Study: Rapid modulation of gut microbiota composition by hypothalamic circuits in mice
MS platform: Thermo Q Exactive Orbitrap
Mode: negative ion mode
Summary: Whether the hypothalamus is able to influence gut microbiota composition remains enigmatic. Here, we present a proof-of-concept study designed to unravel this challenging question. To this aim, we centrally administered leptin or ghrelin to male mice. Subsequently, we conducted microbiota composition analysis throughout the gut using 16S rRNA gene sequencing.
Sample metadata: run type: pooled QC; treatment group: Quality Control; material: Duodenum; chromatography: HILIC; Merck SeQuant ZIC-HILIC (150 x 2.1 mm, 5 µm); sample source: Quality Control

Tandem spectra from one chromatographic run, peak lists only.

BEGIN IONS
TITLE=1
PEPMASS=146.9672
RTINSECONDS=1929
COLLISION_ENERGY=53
61.9883 100
END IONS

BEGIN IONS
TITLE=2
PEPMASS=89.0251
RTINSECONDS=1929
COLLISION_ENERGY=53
68.6728 8
89.0251 100
END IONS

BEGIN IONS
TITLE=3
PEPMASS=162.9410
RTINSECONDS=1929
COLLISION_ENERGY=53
61.9883 100
END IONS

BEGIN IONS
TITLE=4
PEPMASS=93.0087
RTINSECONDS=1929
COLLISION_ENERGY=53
64.0068 19
65.0146 64
65.9987 42
93.0103 100
END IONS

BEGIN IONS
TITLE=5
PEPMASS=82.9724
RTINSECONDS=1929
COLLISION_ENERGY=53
50.8468 74
52.1757 70
53.1013 63
53.7721 69
56.3247 98
58.4072 68
59.3094 100
66.1542 78
74.5463 78
81.1084 83
END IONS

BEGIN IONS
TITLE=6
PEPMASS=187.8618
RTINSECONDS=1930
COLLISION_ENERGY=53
61.9884 100
91.9903 41
103.0121 20
134.8198 19
141.8693 37
159.8801 34
164.1914 23
END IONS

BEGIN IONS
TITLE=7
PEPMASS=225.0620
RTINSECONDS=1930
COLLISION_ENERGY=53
50.4859 83
54.3082 81
61.4014 83
61.6324 87
92.4636 84
113.5926 87
215.2253 100
END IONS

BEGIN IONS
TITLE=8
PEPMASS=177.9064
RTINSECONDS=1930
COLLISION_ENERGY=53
61.9884 100
91.9898 30
98.0725 18
162.1660 18
END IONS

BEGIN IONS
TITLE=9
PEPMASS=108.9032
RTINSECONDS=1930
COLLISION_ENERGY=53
51.4097 49
52.7256 50
60.3605 56
91.1551 58
91.9919 100
96.3981 70
99.3114 62
END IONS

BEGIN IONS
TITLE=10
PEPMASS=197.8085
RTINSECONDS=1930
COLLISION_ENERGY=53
61.9883 100
68.9961 33
91.9897 47
94.8642 33
108.9717 36
162.8411 56
END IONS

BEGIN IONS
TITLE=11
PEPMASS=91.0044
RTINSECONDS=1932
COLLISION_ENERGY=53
53.3411 86
73.5421 100
85.1268 82
88.6438 82
89.4138 82
END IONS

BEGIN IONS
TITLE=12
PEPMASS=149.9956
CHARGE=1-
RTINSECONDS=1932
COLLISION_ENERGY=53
62.9455 20
91.9892 37
91.9943 34
106.0064 70
137.9026 22
149.9964 100
END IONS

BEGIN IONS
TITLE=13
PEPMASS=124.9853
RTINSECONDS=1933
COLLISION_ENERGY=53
60.0759 3
61.9884 100
70.8944 4
91.9899 6
96.9613 8
END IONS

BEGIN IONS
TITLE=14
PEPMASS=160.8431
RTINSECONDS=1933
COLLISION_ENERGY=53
58.1236 29
76.8273 24
78.8104 29
84.1275 28
92.8351 33
126.7600 27
141.3650 24
149.7848 25
153.0851 30
160.8436 100
END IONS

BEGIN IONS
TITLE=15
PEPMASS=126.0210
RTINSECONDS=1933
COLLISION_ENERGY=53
51.1885 48
55.2885 47
55.4510 43
79.3102 50
98.0255 100
126.0220 56
END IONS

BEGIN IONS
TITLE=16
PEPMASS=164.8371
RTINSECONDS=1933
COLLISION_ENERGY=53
61.9884 100
91.9899 29
144.9354 23
164.8376 42
END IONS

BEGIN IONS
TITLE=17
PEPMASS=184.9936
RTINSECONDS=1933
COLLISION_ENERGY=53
58.6723 15
66.8334 14
68.9958 100
70.2851 15
87.4219 17
END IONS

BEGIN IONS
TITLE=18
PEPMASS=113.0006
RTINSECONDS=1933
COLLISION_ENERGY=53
68.9959 100
END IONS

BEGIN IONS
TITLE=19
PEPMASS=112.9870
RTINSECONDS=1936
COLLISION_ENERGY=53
68.9959 100
112.9870 4
END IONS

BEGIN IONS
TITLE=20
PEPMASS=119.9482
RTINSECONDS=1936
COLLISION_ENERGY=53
61.9884 100
END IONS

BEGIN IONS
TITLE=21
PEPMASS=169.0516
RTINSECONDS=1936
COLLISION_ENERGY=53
57.0343 46
83.0145 49
85.0300 100
90.9004 46
91.9923 72
140.0181 47
END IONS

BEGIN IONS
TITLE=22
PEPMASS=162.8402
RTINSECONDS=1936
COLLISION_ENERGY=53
61.9885 100
91.9914 3
147.7964 3
162.8405 12
END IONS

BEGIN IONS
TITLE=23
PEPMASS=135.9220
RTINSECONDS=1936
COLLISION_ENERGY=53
50.0342 5
55.2008 5
56.5950 5
58.1727 6
58.8197 5
61.4126 6
61.9883 100
70.8179 6
71.1209 6
113.2671 5
122.7822 6
123.5980 6
END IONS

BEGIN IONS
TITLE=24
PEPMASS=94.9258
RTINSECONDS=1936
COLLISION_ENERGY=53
52.1439 43
55.3524 43
62.7482 43
64.5097 42
91.9895 99
94.9260 100
END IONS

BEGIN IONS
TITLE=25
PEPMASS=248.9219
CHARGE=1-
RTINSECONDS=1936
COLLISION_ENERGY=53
56.0071 21
61.9883 40
91.9939 22
99.9268 100
105.8704 24
195.0791 26
END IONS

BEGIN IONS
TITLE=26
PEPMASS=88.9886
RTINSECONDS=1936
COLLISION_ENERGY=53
52.3234 70
56.1242 75
68.4115 100
END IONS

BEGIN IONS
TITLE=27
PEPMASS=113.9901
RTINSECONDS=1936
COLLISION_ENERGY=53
54.5980 24
62.4624 30
64.0981 27
64.9508 25
68.9959 42
69.9993 100
72.8180 30
77.6900 30
END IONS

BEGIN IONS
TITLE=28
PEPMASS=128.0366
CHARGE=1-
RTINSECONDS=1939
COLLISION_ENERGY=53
71.0573 8
86.0038 10
91.9900 15
120.9382 10
128.0368 100
END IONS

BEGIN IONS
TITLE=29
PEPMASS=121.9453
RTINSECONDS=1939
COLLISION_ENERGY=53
61.9883 100
END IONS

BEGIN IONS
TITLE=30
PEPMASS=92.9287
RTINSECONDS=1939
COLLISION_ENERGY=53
64.0067 43
65.0147 100
65.9987 24
78.0638 27
92.9289 79
END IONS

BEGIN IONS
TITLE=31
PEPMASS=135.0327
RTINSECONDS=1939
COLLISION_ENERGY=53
65.0145 47
92.0265 100
99.9268 23
135.0329 85
END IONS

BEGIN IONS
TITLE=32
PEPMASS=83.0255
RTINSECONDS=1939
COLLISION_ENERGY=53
50.9737 9
52.1747 8
53.9217 10
83.0256 100
END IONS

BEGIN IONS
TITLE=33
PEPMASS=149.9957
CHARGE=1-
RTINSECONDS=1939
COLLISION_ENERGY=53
62.2670 48
74.6286 60
91.9922 100
106.0735 56
118.1749 54
146.1265 52
END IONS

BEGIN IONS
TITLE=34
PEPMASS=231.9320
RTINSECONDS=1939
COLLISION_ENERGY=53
61.9883 100
84.8156 6
88.3901 5
91.9916 15
99.9272 8
147.2072 6
END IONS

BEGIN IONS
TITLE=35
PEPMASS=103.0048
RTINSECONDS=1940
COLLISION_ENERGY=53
59.0138 100
61.9883 99
63.7504 46
63.9209 43
66.4839 46
END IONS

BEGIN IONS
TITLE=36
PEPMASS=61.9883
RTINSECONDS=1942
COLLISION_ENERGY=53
61.9884 100
END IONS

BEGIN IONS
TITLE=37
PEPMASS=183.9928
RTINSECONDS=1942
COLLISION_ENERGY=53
68.9958 100
69.9992 45
112.9873 7
113.9902 18
END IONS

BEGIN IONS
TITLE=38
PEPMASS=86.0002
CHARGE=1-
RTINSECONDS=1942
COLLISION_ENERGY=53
61.8229 4
62.3850 5
86.0001 100
END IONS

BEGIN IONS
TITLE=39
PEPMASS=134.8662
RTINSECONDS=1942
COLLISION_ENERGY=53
65.0146 29
92.0264 30
99.9266 10
108.9667 8
122.0049 7
134.8667 100
END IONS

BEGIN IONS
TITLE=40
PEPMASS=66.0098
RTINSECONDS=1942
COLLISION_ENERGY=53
55.6903 1
60.3204 1
66.0098 100
END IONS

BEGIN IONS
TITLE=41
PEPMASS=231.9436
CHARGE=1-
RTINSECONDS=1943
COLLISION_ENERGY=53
61.9884 100
86.0622 4
91.9921 6
99.9269 12
146.9678 5
END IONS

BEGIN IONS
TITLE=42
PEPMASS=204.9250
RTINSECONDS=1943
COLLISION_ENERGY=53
57.9859 8
61.9884 100
161.8517 9
END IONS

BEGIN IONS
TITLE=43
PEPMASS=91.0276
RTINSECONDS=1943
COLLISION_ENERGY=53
50.0486 72
50.5633 97
60.2124 98
61.3839 92
84.8266 100
END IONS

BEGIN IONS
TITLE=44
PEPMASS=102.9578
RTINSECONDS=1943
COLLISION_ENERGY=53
59.0139 64
61.9884 56
89.8670 31
91.9903 100
END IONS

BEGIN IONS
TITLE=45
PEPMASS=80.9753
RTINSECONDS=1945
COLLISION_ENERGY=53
55.1218 88
58.2782 88
75.7743 100
END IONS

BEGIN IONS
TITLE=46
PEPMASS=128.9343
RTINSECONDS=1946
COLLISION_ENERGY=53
78.9919 17
84.9439 100
91.9919 22
107.7269 15
END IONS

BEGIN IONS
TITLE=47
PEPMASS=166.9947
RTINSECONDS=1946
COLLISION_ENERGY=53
62.9059 15
68.9959 100
84.0675 16
91.9917 21
END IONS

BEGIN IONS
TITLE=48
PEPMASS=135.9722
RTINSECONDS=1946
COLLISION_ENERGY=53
61.9884 100
65.9986 7
79.0211 6
91.9900 10
120.0637 7
135.9721 23
END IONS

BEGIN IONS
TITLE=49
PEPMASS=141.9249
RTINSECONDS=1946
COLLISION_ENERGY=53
50.7471 20
67.2459 20
91.9914 69
99.9268 100
109.9351 44
END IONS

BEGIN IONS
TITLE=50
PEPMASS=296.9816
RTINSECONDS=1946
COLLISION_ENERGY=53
68.9959 100
79.9580 18
119.0516 30
183.0136 54
237.8909 21
END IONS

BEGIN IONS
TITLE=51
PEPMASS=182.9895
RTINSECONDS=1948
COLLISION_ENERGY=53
68.9958 100
112.9872 25
END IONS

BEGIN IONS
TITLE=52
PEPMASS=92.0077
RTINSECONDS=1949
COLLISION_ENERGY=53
54.0411 96
59.3865 85
70.3741 87
87.4014 100
END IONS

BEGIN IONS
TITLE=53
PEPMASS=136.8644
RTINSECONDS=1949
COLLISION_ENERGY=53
65.9986 27
79.9578 16
91.9892 23
136.8645 100
END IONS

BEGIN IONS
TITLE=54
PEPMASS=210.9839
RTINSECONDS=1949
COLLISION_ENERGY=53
91.9917 100
95.0995 81
121.8558 72
177.1918 79
185.1079 95
END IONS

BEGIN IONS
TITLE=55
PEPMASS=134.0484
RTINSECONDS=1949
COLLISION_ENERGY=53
91.9893 62
91.9942 45
107.0377 55
134.0489 100
END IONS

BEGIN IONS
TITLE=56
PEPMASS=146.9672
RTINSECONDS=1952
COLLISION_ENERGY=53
61.9883 100
END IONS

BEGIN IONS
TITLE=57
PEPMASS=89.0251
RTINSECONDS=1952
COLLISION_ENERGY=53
77.7263 8
79.8470 9
89.0251 100
END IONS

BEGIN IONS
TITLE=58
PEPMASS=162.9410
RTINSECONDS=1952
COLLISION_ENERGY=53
61.9884 100
END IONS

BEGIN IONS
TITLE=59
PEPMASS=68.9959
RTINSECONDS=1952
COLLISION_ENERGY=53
50.2439 86
57.8582 99
59.9615 89
62.6562 100
END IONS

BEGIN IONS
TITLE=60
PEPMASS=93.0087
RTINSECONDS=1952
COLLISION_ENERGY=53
57.9785 16
64.0069 30
65.0146 100
65.9985 27
93.0104 88
END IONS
